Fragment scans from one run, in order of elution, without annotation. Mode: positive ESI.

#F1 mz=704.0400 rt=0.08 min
peak_mz  Int.
601.998  4
644.012  100
645.011  13

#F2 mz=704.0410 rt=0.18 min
peak_mz  Int.
644.011  100
645.022  16
646.018  5

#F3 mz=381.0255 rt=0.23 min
peak_mz  Int.
80.946  18
82.942  8
112.894  5
138.906  5
160.037  5
199.992  6
203.052  76
204.056  8
255.036  13
261.048  5
323.017  7
335.023  9
337.033  9
381.025  100

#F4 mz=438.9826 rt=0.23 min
peak_mz  Int.
80.945  4
381.024  18
396.995  10
403.007  100
404.010  10
438.977  7

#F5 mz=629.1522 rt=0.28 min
peak_mz  Int.
315.081  11
337.063  100
338.067  11
629.153  8

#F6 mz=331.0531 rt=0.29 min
peak_mz  Int.
125.108  3
136.010  3
176.064  3
183.045  5
195.041  3
199.081  4
225.056  4
243.068  10
244.056  4
261.078  7
269.050  7
287.057  20
305.068  13
331.053  100

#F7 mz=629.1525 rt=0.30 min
peak_mz  Int.
315.082  15
337.062  100
338.067  14
629.151  7

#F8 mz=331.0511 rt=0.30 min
peak_mz  Int.
125.010  3
135.005  3
172.021  4
181.064  4
199.076  4
225.054  12
243.069  12
261.085  3
269.047  5
287.055  17
287.119  6
288.157  3
305.062  15
331.053  100

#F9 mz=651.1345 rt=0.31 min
peak_mz  Int.
269.048  9
315.080  100
316.082  9
359.045  73
360.043  7
651.134  26

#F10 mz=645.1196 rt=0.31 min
peak_mz  Int.
315.080  9
353.031  100
354.035  13
355.043  6
371.039  7
645.114  25

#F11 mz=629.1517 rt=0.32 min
peak_mz  Int.
315.080  11
337.063  100
338.065  14
629.151  8

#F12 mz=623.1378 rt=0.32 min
peak_mz  Int.
269.046  6
287.058  10
309.949  8
315.081  9
331.047  100
332.053  9
349.059  14
393.972  6
455.995  11
477.983  18
540.003  39
541.006  7
558.014  18
623.134  36

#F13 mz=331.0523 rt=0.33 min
peak_mz  Int.
169.035  5
185.058  5
199.077  7
207.047  8
216.017  5
225.058  8
243.067  7
244.070  5
261.074  8
270.052  6
273.061  6
287.061  31
305.065  13
331.055  100

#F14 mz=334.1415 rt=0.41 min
peak_mz  Int.
140.033  25
146.013  26
177.066  22
203.054  100
233.058  24
235.064  23
261.041  39
279.048  40
289.042  31
309.045  25
314.083  22
315.003  24
315.093  30
317.045  26

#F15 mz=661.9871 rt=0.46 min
peak_mz  Int.
114.893  11
202.852  11
203.050  7
280.064  10
315.083  11
316.089  8
370.017  12
479.000  10
536.971  8
557.069  12
560.935  8
562.981  11
622.037  17
659.979  100

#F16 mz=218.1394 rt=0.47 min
peak_mz  Int.
85.027  11
86.030  4
115.002  5
132.100  4
149.027  5
154.932  4
159.070  11
171.077  5
189.086  2
213.966  4
216.238  3
218.141  100

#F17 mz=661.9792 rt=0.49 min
peak_mz  Int.
203.050  11
290.011  12
315.080  34
316.088  18
326.122  8
380.988  9
403.019  13
414.974  13
468.030  13
497.115  12
529.049  12
622.030  22
659.992  100
660.305  12

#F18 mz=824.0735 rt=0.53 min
peak_mz  Int.
202.046  12
203.051  22
315.072  19
320.923  12
354.026  9
370.877  13
425.205  10
569.106  12
644.005  100
645.008  23
667.118  10
715.986  10
730.856  9
744.003  10

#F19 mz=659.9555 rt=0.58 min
peak_mz  Int.
265.055  19
315.084  100
331.043  35
359.049  23
433.947  17
452.024  21
506.914  43
533.162  33
538.085  38
540.817  22
554.840  32
556.898  30
561.103  24
565.907  32

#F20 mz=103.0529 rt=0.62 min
peak_mz  Int.
77.040  8
90.988  9
103.054  100

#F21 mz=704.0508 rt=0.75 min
peak_mz  Int.
362.861  4
396.780  7
420.971  4
641.807  5
644.009  100
645.002  12
646.014  5

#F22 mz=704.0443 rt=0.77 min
peak_mz  Int.
553.868  4
643.927  7
644.011  100
645.010  24
646.015  8
683.733  4

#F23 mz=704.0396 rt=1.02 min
peak_mz  Int.
84.077  4
218.105  4
430.993  5
458.817  4
643.919  7
644.011  100
645.015  24

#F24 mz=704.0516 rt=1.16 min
peak_mz  Int.
644.012  100
645.013  14

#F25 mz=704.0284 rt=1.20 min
peak_mz  Int.
602.025  5
644.011  100
645.015  17
646.023  7

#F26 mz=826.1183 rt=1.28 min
peak_mz  Int.
188.071  33
205.100  35
393.968  5
539.998  4
622.029  100
623.026  15
644.008  5

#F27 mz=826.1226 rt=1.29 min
peak_mz  Int.
188.072  23
189.075  5
205.099  22
206.100  5
622.031  100
623.027  20
624.030  5

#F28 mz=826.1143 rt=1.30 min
peak_mz  Int.
188.073  20
205.098  34
539.999  5
622.029  100
623.032  17

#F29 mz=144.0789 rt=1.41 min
peak_mz  Int.
84.958  8
91.052  7
118.063  5
144.080  100

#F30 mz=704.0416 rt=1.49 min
peak_mz  Int.
249.063  7
643.952  7
644.010  100
645.019  11

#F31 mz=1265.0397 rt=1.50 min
peak_mz  Int.
355.899  5
644.016  100
645.023  12
646.016  10
762.350  8
801.896  6
834.946  8
985.675  4
1067.620  7
1092.963  6
1109.017  5
1134.935  5
1143.421  9
1261.926  6

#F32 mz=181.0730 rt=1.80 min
peak_mz  Int.
113.962  5
124.034  10
141.958  18
157.968  8
181.074  100

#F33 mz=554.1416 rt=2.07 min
peak_mz  Int.
135.004  11
153.071  9
165.071  12
167.097  8
168.102  12
180.012  9
184.098  34
195.027  16
196.047  21
214.054  100
246.946  10
265.947  11
341.094  11
554.149  23

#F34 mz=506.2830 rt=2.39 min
peak_mz  Int.
130.070  15
159.092  33
175.071  10
175.118  17
187.143  10
317.131  12
401.289  9
402.299  10
406.901  17
459.242  12
488.329  28
501.542  19
501.778  28
506.282  100

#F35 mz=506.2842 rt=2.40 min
peak_mz  Int.
129.101  14
180.073  9
196.089  8
246.106  12
270.118  8
288.199  10
358.728  10
376.719  12
401.298  11
459.245  17
487.294  10
489.070  9
502.436  8
506.281  100

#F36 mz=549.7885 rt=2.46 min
peak_mz  Int.
110.069  9
138.055  2
158.092  2
159.091  5
169.076  3
175.118  3
216.099  3
246.121  2
296.152  8
297.156  2
306.124  2
324.147  6
384.252  2
549.789  100

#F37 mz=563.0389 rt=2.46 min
peak_mz  Int.
140.067  6
199.965  9
236.988  6
271.031  5
291.179  6
293.014  100
294.015  14
295.013  22
345.007  6
372.971  5
457.987  6
492.953  6
520.939  7
561.273  5

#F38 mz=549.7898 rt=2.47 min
peak_mz  Int.
110.071  26
111.074  3
130.067  3
171.064  3
175.105  3
175.122  5
271.128  3
296.155  11
314.997  4
429.984  4
453.177  3
540.784  4
541.286  7
549.788  100

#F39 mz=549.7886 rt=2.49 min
peak_mz  Int.
79.034  10
110.072  21
115.087  8
157.096  8
271.174  7
288.201  13
296.159  13
297.148  7
308.146  8
401.203  8
435.180  8
482.935  9
484.002  8
549.786  100

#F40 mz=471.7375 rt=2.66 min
peak_mz  Int.
86.095  100
110.070  15
132.101  43
173.127  14
181.059  11
245.187  20
296.152  17
324.156  21
325.142  14
338.060  12
396.862  13
397.183  33
397.682  23
449.018  12

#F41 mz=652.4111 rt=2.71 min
peak_mz  Int.
89.057  29
133.082  100
169.121  51
229.078  30
454.856  33
494.487  34
554.927  29
564.570  29
564.895  37
598.075  31
602.876  35
622.030  31
635.383  52
652.417  55

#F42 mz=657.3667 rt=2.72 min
peak_mz  Int.
375.160  4
453.991  11
473.875  7
476.953  6
480.868  5
491.063  5
497.341  6
538.948  5
540.958  5
552.922  5
561.489  5
569.003  6
623.052  5
657.372  100

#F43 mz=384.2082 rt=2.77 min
peak_mz  Int.
140.068  7
149.016  7
202.108  11
291.097  10
294.078  8
304.126  8
313.211  9
328.990  6
330.023  8
331.207  7
340.032  11
348.157  5
382.199  11
384.205  100

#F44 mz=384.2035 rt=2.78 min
peak_mz  Int.
131.976  8
132.988  5
158.960  7
167.096  9
226.976  5
247.070  8
279.888  8
306.104  8
322.892  8
346.071  7
346.983  5
381.691  11
382.199  10
384.207  100

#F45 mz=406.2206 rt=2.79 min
peak_mz  Int.
89.061  4
177.118  4
189.043  4
241.068  4
268.970  4
273.122  4
317.185  3
326.828  5
359.193  6
359.248  4
388.130  4
395.019  4
404.015  5
406.215  100

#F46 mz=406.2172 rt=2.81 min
peak_mz  Int.
89.061  7
131.067  3
149.132  9
165.028  3
188.108  3
210.156  4
289.224  4
311.142  3
338.989  4
346.074  4
358.989  4
360.169  6
403.217  4
406.223  100

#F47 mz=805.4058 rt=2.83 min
peak_mz  Int.
135.000  6
490.291  6
561.218  3
612.348  3
615.369  3
644.016  6
646.311  6
675.319  4
726.052  3
774.184  3
777.095  3
788.407  3
803.420  14
805.409  100

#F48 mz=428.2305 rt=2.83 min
peak_mz  Int.
122.028  8
177.109  4
248.990  4
280.867  5
295.099  6
310.057  5
348.960  7
349.014  6
352.276  5
358.873  7
382.037  6
386.945  4
425.750  4
428.236  100

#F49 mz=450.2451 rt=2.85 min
peak_mz  Int.
140.067  5
158.054  6
220.040  6
255.210  6
277.198  5
311.187  6
325.099  8
339.393  7
364.877  5
365.129  5
368.981  5
418.147  6
439.760  6
450.244  100

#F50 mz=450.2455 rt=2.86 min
peak_mz  Int.
89.050  4
115.955  5
132.873  4
144.079  13
177.115  5
199.093  7
244.942  5
278.954  3
292.987  3
305.119  6
333.023  3
363.098  5
414.003  3
450.246  100

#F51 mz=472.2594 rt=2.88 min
peak_mz  Int.
83.020  3
186.830  4
214.918  4
336.928  3
338.288  4
338.903  3
345.022  4
347.158  3
410.986  5
431.131  3
434.886  4
444.028  4
461.261  6
472.260  100

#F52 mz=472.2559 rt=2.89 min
peak_mz  Int.
87.043  10
112.918  11
133.090  8
172.961  7
199.124  10
210.112  8
313.206  9
365.108  10
370.880  8
401.145  8
434.350  8
469.248  7
469.750  11
472.260  100

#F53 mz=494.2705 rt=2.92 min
peak_mz  Int.
133.081  14
155.101  8
177.116  9
199.123  11
276.085  8
282.160  12
283.096  8
299.231  8
423.976  8
432.297  8
460.995  10
483.697  12
491.251  12
494.272  100

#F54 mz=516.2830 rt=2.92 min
peak_mz  Int.
144.079  7
166.091  7
168.073  7
223.147  7
245.044  6
324.068  7
436.147  6
441.064  9
454.263  7
489.484  7
505.791  10
513.280  11
513.776  6
516.285  100

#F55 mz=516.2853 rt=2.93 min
peak_mz  Int.
89.058  10
155.099  6
181.093  5
241.138  6
254.141  5
394.188  5
405.089  5
412.913  6
413.003  6
421.129  5
464.686  6
505.789  7
513.786  5
516.282  100

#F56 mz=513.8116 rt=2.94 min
peak_mz  Int.
89.058  100
133.085  22
177.113  29
191.091  32
232.132  24
251.113  38
277.031  26
295.110  24
329.136  28
410.901  31
412.986  27
423.690  27
450.245  30
493.064  30

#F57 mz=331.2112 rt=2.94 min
peak_mz  Int.
172.976  10
186.984  11
203.992  10
212.940  11
251.017  10
262.989  10
267.209  11
271.166  14
272.209  10
283.097  10
291.120  15
301.121  36
308.048  14
331.209  100

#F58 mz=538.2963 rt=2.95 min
peak_mz  Int.
166.066  4
181.091  3
284.090  4
301.143  3
346.195  3
352.039  3
433.084  4
434.114  3
478.153  3
493.003  3
527.308  4
527.841  4
536.314  6
538.294  100

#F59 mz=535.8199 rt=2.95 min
peak_mz  Int.
89.059  100
144.076  83
168.104  96
177.113  74
196.075  100
231.140  74
294.971  85
304.905  72
341.048  78
380.910  85
384.791  85
389.976  76
432.931  72
454.886  72

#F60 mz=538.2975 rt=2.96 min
peak_mz  Int.
89.057  10
102.066  19
133.083  40
155.100  9
177.112  9
233.073  7
254.147  11
276.162  15
361.118  7
452.960  7
488.168  7
493.123  9
494.138  10
538.292  100

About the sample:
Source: Homo sapiens
Mass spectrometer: maXis
Title: DrugMetabolism
Repository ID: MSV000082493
